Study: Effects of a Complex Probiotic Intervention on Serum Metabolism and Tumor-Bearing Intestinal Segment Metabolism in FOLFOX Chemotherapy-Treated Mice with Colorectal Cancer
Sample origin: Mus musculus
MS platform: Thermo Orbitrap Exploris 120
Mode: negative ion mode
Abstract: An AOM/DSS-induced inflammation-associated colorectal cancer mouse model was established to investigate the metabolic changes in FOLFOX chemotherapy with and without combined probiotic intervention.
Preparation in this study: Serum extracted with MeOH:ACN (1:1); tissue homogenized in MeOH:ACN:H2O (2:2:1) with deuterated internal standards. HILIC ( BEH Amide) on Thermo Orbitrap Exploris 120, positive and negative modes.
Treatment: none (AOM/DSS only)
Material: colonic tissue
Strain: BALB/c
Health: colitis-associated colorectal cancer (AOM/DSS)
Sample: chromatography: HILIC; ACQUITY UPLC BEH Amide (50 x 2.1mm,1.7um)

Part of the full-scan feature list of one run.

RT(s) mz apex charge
70 1010.763 1.4e5 1
70 1012.015 1.3e5 -
70 838.333 1.3e5 -
70 983.339 1.3e5 -
70 657.998 1.3e5 -
70 331.478 1.2e5 -
70 839.251 1.2e5 -
70 106.922 1.2e5 -
70 1060.690 1.2e5 -
70 500.986 1.1e5 -
70 674.999 1.1e5 -
70 876.002 1.1e5 -
70 924.345 1.1e5 -
70 1026.014 1.1e5 -
70 1078.516 1.1e5 -
70 460.990 1.1e5 -
70 488.490 1.0e5 -
70 678.329 9.4e4 -
70 587.994 9.4e4 -
70 605.660 8.4e4 -
70 551.327 8.3e4 -
70 781.007 8.0e4 -
70 87.972 6.4e5 -
70 1052.012 5.3e5 1
70 944.009 4.7e5 2
70 693.999 4.3e5 1
70 838.669 3.8e5 3
70 123.949 3.2e5 -
70 693.333 3.2e5 -
70 498.323 3.0e5 -
70 329.481 2.7e5 -
70 979.346 2.6e5 1
70 498.988 2.5e5 -
70 943.510 2.4e5 -
70 330.480 2.2e5 -
70 872.007 2.2e5 -
70 692.668 2.1e5 -
70 356.981 2.1e5 -
70 640.996 2.0e5 -
70 355.983 1.9e5 -
